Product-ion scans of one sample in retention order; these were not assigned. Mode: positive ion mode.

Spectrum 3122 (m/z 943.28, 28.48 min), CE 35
287.04:6 312.99:8 331.06:4 348.92:12 349.13:13 391.09:3 433.08:4 508.21:10 509.16:18 510.26:4 511.09:100 512.11:14

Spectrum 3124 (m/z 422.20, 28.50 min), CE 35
175.93:6 273.07:6 274.04:12 275.04:6 276.02:21 276.93:5 293.03:100 294.00:15

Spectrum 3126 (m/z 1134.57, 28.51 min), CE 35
1066.33:28 1076.59:36 1079.81:29 1087.13:46 1092.40:72 1094.31:29 1098.43:36 1100.67:39 1103.40:56 1103.68:30 1104.58:66 1105.68:32 1108.39:48 1109.35:20 1109.57:37 1110.09:36 1110.32:26 1111.33:45 1111.67:44 1112.11:69 1113.21:26 1113.86:24 1114.68:17 1114.83:35 1115.32:23 1115.66:41 1116.35:58 1116.60:100 1117.56:43 1117.83:18 1118.24:86 1118.55:55 1118.68:51 1118.97:79 1120.14:33 1120.99:59

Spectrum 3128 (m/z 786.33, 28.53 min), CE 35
322.05:11 768.05:100 769.09:32

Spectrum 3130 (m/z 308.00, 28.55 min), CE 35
174.87:8 179.95:8 201.86:36 207.88:13 209.01:9 215.83:4 237.82:4 243.92:100 244.94:24 245.90:5 265.90:72 266.80:10 279.88:87 280.91:14

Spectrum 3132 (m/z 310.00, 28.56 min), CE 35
174.75:4 174.95:5 175.87:3 176.86:9 179.96:4 201.92:14 202.87:6 203.88:30 204.91:4 207.96:6 208.93:9 210.00:4 211.05:3 224.90:4 239.80:4 243.99:34 244.97:22 245.99:76 246.95:23 266.87:11 267.86:69 268.66:6 268.85:7 280.93:11 281.87:100 282.88:15

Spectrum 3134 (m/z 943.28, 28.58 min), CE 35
286.99:8 312.95:6 331.08:5 349.08:16 391.03:3 432.89:5 433.09:5 493.04:3 511.08:100 512.06:14

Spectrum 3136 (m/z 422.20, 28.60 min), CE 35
175.87:5 274.01:3 275.98:18 293.00:100 294.01:12 333.10:3 404.09:3

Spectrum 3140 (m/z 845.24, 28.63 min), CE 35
287.05:100 432.96:95 699.03:3

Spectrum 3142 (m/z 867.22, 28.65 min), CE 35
435.05:39 436.08:6 721.05:100 722.04:29 723.05:7

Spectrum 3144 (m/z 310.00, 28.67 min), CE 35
174.96:6 176.83:6 177.02:6 179.90:4 201.86:12 202.85:4 203.81:23 208.05:8 209.02:8 209.99:6 211.12:4 224.82:3 239.90:4 241.90:3 243.88:26 244.92:17 245.96:65 246.93:19 266.77:5 267.78:55 268.84:6 280.92:16 281.91:100 282.92:12

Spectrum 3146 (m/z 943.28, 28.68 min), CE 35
286.95:10 313.00:8 331.04:6 349.08:19 391.09:3 432.90:4 511.04:100 511.98:15 931.09:4

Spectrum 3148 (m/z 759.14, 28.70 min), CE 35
456.91:9 500.98:4 518.94:100 519.94:16

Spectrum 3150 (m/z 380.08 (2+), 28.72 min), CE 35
259.96:100 260.43:31 261.00:8 310.82:5 311.86:13 518.94:6

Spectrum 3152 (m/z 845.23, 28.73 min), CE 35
286.96:100 432.87:96

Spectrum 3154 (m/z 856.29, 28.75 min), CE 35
262.00:4 287.02:9 424.08:100 425.04:14 432.97:6

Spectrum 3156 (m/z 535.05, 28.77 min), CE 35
354.86:6 411.00:5 444.91:4 471.70:5 472.03:8 472.96:100 473.95:26 474.88:11 489.78:32 490.78:8 498.88:7 516.88:4

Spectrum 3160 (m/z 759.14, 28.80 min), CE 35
287.00:28 288.01:14 432.92:24 433.96:27 434.97:6 449.02:4 456.80:6 457.03:7 500.92:3 518.95:100 519.89:13 594.91:5 595.74:6 595.93:6

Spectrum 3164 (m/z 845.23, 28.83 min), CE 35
287.00:100 432.95:86

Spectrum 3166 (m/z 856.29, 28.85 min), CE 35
262.08:3 287.02:6 424.05:100 425.02:19 432.87:6

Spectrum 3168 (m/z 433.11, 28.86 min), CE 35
286.99:100 287.96:14

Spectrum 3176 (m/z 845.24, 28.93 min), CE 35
287.01:100 432.96:94

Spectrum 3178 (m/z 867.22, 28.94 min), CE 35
435.09:32 436.04:6 721.09:100 722.07:32 723.01:6

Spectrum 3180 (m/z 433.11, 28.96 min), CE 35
287.05:100 288.00:14

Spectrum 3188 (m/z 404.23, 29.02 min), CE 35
123.03:3 189.06:9 207.04:16 224.95:100 368.61:4 368.92:4 386.26:14 386.66:16

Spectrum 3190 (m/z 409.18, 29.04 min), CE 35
180.09:17 191.05:15 202.94:63 203.27:34 213.12:23 228.82:48 229.11:25 246.87:28 247.18:81 248.12:16 267.96:15 268.59:16 279.03:29 284.58:21 285.03:13 289.10:20 306.21:24 331.30:22 341.70:13 348.73:17 352.12:21 357.94:12 363.94:14 365.05:13 368.01:23 377.70:14 390.18:18 390.43:23 390.72:21 390.96:100 391.72:12 392.60:16 395.06:24 398.78:20 399.64:31 405.94:18

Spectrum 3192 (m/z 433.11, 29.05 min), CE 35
287.01:100 287.99:14

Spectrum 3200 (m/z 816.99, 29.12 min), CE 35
241.90:6 243.92:4 244.08:5 341.92:4 343.87:15 345.92:19 346.97:3 347.82:4 348.08:4 437.91:43 438.94:14 439.92:100 440.91:18 441.92:47 442.95:3 443.79:4 457.21:5 457.54:5 459.55:4 531.90:6 533.92:16 534.95:4 535.85:4 618.98:5 655.95:3

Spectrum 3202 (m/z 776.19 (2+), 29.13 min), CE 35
286.96:39 287.96:8 344.05:32 432.82:19 432.99:18 487.02:75 487.51:34 488.09:9 540.73:8 540.98:15 541.50:7 559.96:59 560.50:27 560.98:11 630.03:14 630.37:14 649.07:18 702.91:100 703.59:89 704.54:9 795.00:26 795.86:11 796.05:10 1080.74:16 1081.00:12 1081.16:12 1081.60:7 1081.96:13 1118.86:28 1119.12:21 1119.65:7 1120.05:12 1226.98:56 1227.95:28 1229.01:9 1229.17:11

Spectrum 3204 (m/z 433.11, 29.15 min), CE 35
287.01:100 288.00:12

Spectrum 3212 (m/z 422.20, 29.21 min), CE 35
175.86:5 273.93:3 274.17:4 276.01:15 293.01:100 294.10:12 403.99:3

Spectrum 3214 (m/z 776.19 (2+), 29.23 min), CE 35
287.05:46 344.01:28 344.42:9 433.01:22 467.89:9 487.04:76 487.52:41 487.98:13 540.96:20 541.53:8 559.99:65 560.51:25 560.84:11 614.04:7 630.08:16 630.46:14 631.00:7 648.84:14 649.03:14 649.25:10 703.13:100 703.49:69 704.04:27 704.45:10 795.04:25 795.91:9 796.12:10 1080.88:20 1082.05:12 1118.92:25 1119.84:13 1120.12:10 1227.01:47 1227.88:22 1228.16:25 1229.08:8

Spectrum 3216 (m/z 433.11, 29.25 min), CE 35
287.00:100 288.01:14

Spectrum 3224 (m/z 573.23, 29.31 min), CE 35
216.99:6 244.04:9 261.81:8 375.86:68 376.90:9 393.87:76 394.84:7 542.26:3 556.10:100 556.78:5 557.18:10

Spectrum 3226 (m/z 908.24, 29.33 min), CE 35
476.10:49 477.13:10 705.17:5 762.10:100 762.98:33 763.20:33 764.05:7 851.14:8 852.18:5

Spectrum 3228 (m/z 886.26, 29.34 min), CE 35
273.94:22 286.89:6 287.05:5 291.95:19 360.88:5 432.95:18 435.99:3 453.87:100 563.71:4 564.11:3 594.55:4 595.03:8 599.48:4 599.91:5 739.94:8 829.32:4 829.71:4 834.94:3 867.37:5 867.82:4

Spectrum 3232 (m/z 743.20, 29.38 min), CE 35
303.00:65 448.94:100 610.82:37

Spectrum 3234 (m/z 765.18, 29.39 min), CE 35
316.99:27 317.91:3 318.08:3 619.04:100 620.01:26 621.02:4

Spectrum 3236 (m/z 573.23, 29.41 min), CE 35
216.81:4 217.11:4 243.87:7 244.16:5 261.93:14 375.90:71 376.63:4 376.86:4 377.11:6 393.86:87 394.94:11 542.28:11 555.27:5 555.97:100 556.17:99 557.02:12 557.26:11 562.50:4 563.80:4

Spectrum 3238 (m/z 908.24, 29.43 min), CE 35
476.05:53 477.06:9 762.14:100 763.07:35 764.08:9 851.03:9

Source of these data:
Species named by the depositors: Lotus japonicus
Mass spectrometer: LTQ-FT (Thermo Fisher Scientific)
Sample: ecotype: B-129; organism: Lotus japonicus; tissue: leaf
Study: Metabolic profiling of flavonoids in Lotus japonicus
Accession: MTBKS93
